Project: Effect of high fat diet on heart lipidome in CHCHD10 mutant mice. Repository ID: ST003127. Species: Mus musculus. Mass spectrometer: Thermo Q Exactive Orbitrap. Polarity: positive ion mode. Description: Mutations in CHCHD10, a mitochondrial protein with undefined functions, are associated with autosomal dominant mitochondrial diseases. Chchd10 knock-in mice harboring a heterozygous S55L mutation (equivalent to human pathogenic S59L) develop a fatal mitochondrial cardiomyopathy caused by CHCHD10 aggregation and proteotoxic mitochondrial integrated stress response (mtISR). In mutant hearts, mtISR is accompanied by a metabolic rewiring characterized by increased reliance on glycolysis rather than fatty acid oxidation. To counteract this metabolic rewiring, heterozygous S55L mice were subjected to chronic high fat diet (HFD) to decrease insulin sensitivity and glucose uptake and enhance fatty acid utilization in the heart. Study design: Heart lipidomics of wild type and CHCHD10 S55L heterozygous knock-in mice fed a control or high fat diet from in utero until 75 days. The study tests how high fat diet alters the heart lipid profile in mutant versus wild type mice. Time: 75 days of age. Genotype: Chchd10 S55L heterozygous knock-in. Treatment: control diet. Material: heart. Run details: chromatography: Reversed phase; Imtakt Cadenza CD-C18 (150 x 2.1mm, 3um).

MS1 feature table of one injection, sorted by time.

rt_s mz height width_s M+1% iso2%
943 899.563 2.8e5 14 - -
945 802.477 1.8e6 10 43 16
945 808.483 7.8e5 12 - -
945 752.462 3.9e5 12 45 -
946 777.535 4.7e6 14 - -
946 371.315 3.7e6 730 - -
946 880.581 2.1e6 13 60 -
946 740.558 2.0e6 10 - -
946 754.550 1.8e6 14 - -
946 799.515 9.7e5 10 49 -
946 896.559 5.5e5 6 - -
946 623.502 4.9e5 13 39 -
948 778.536 5.5e6 16 39 -
948 746.511 2.0e6 12 - -
948 793.508 6.6e5 14 - -
948 756.482 4.6e5 12 - -
948 768.492 4.6e5 7 - -
948 809.487 3.8e5 12 - -
948 639.533 3.5e5 12 64 -
948 714.539 3.4e5 13 58 -
948 429.372 2.9e5 17 - -
949 797.528 4.8e6 10 49 -
949 775.547 3.8e6 13 - -
949 759.563 2.0e6 13 14 -
949 794.509 1.0e6 15 - -
949 813.500 8.6e5 9 24 -
949 819.510 6.2e5 9 - -
949 897.557 3.2e5 8 - -
950 792.574 5.6e6 12 44 -
950 827.599 4.2e5 13 38 -
950 821.586 4.0e5 10 - -
950 876.622 4.0e5 8 - -
950 750.562 3.8e5 12 - -
952 776.522 1.8e6 14 - -
952 890.633 4.6e5 9 - -
952 800.579 2.8e5 8 - -
952 798.598 2.6e5 6 - -
953 790.536 4.9e6 10 54 12
953 870.538 4.6e6 8 54 21
953 776.555 3.9e6 12 - -
953 832.518 2.0e6 9 54 -
953 939.542 1.4e6 7 44 -
953 833.504 1.1e6 8 - -
953 922.550 6.2e5 7 44 -
953 812.516 4.9e5 8 - -
953 778.566 3.7e5 7 - -
953 690.540 3.2e5 7 - -
954 766.572 2.8e6 12 52 -
954 858.529 5.5e5 13 - -
955 913.524 1.6e6 6 54 -
955 812.540 5.4e5 8 - -
956 847.540 1.3e6 9 33 -
956 841.557 8.3e5 8 65 -
957 829.054 2.4e6 15 - -
957 837.545 1.4e6 14 - -
957 961.670 8.5e5 9 - -
959 817.560 1.4e6 16 - -
959 445.119 1.4e6 10 - -
959 462.146 1.1e6 13 - -
959 589.519 1.0e6 12 - -
960 808.656 3.6e6 15 - -
960 806.691 3.2e6 14 - -
960 422.761 6.2e5 9 - -
961 830.055 1.1e6 13 - -
963 818.057 1.3e6 18 114 -
964 569.540 2.4e6 10 - -
965 772.577 2.4e6 15 - -
965 831.560 2.3e6 6 - -
967 423.262 2.9e5 9 - -
968 791.575 2.4e6 14 - -
969 601.519 4.0e6 14 42 -
969 878.575 3.0e6 10 48 -
969 862.549 1.6e6 10 - -
969 773.577 6.7e5 5 - -
970 961.668 8.3e5 5 - -
970 815.536 7.7e5 12 - -
970 847.535 6.0e5 12 - -
971 764.557 5.5e6 13 52 -
971 831.567 2.3e6 12 - -
971 716.558 1.4e6 12 57 -
971 816.589 1.1e6 10 - -
972 861.543 1.1e6 12 - -
972 908.614 8.4e5 6 - -
972 422.761 6.0e5 6 - -
974 933.544 3.5e6 13 51 26
974 888.565 1.4e6 16 47 -
974 599.502 1.1e6 12 39 -
974 802.595 1.1e6 9 - -
974 778.478 9.0e5 8 43 -
974 480.549 8.4e5 12 - -
974 776.583 7.0e5 8 62 -
974 857.574 6.4e5 8 - -
974 949.512 5.9e5 9 - -
974 897.545 4.5e5 8 - -
975 762.502 4.7e6 13 42 -
975 870.537 3.4e6 14 54 -
975 909.546 1.3e6 12 51 -
975 882.595 9.8e5 12 - -
975 532.410 7.5e5 12 - -
976 904.588 4.2e6 14 47 19
976 627.534 3.7e6 15 43 12
976 913.526 1.2e6 14 63 -
976 778.537 6.9e5 12 41 -
976 654.551 5.2e5 6 - -
976 922.580 5.0e5 10 - -
976 890.633 3.7e5 8 - -
977 794.509 5.4e6 10 54 15
977 887.561 1.9e6 17 - -
977 841.557 8.5e5 16 - -
977 810.478 7.9e5 8 64 -
977 696.494 7.8e5 10 59 -
977 784.485 4.7e5 8 - -
977 787.504 4.2e5 5 - -
978 778.573 4.1e6 13 58 11
978 714.506 3.1e6 15 42 -
978 884.612 1.8e6 15 58 20
978 775.538 1.1e6 19 - -
978 939.541 6.9e5 9 48 -
978 816.488 4.4e5 7 - -
978 786.533 2.8e5 7 - -
979 792.589 5.6e6 14 52 -
979 828.611 5.4e5 9 - -
979 820.523 5.0e5 7 - -
979 736.487 3.8e5 6 - -
980 728.518 5.1e6 9 41 -
980 824.616 3.4e5 9 - -
980 481.472 3.1e5 14 - -
982 744.493 1.1e6 9 56 -
982 862.622 6.2e5 12 - -
982 912.637 5.3e5 5 - -
982 818.566 5.2e5 9 - -
982 881.582 3.4e5 7 - -
982 777.054 3.2e5 5 - -
983 522.597 1.8e6 12 51 -
983 743.531 1.4e6 19 - -
983 816.549 7.4e5 17 - -
983 1076.843 5.9e5 5 - -
983 722.547 5.9e5 5 - -
983 810.530 4.8e5 7 - -
984 703.625 3.3e6 10 54 -
984 804.589 1.1e6 10 60 -
984 726.058 6.7e5 6 - -
985 880.506 1.4e6 9 - -
985 789.532 6.8e5 8 - -
986 794.567 5.9e6 16 58 -
986 752.520 1.3e6 12 53 -
986 812.541 1.2e6 12 - -
986 718.514 6.5e5 9 - -
986 338.341 2.6e5 8 - -
987 796.583 4.8e6 14 50 -
987 818.605 1.1e6 10 74 -
987 722.510 9.3e5 6 - -
987 721.585 7.2e5 6 - -
987 770.509 5.6e5 8 - -
989 874.495 2.3e6 9 67 23
989 752.557 1.8e6 8 - -
989 772.577 1.1e6 9 - -
990 862.556 2.8e6 14 - -
990 760.624 2.4e6 9 51 -
990 949.509 7.1e5 7 - -
991 740.557 1.7e6 11 27 -
991 937.665 1.2e6 7 - -
992 754.533 3.4e6 9 46 -
993 766.572 5.4e6 14 56 -
993 372.319 1.7e6 3 - -
993 615.533 9.8e5 6 - -
994 820.521 5.4e6 9 47 23
994 746.512 4.6e6 10 33 -
994 840.555 2.3e6 21 - -
994 892.591 1.3e6 6 - -
995 793.554 1.4e6 9 - -
1000 604.537 2.8e6 11 - -
1001 880.589 4.7e6 14 54 -
1001 831.569 2.2e6 13 - -
1003 341.304 4.1e6 13 - -
1003 645.544 2.9e6 10 - -
1003 850.558 2.8e6 11 - -
1003 583.323 2.1e6 8 - -
1003 603.292 1.7e6 11 - -
1005 768.589 2.2e6 8 64 -
1005 974.667 1.2e6 8 - -
1006 830.565 3.7e6 15 - -
1006 913.579 3.0e6 13 56 -
1006 988.683 2.1e6 11 82 -
1006 361.273 1.3e6 10 - -
1007 653.549 5.4e6 10 42 17
1007 734.510 4.1e6 9 47 -
1007 925.516 1.8e6 15 - -
1007 570.547 4.5e5 10 - -
1008 865.641 2.6e6 11 - -
1008 531.407 1.8e6 9 - -
1009 802.473 1.4e6 6 - -
1010 898.579 1.3e6 6 - -
1012 828.492 1.1e6 5 - -
1013 742.574 3.6e6 7 57 -
1013 728.521 1.3e6 7 65 -
1015 790.649 2.6e6 7 - -
1015 891.653 2.3e6 5 - -
1015 391.283 5.2e5 10 - -
1016 762.526 2.2e6 19 - -
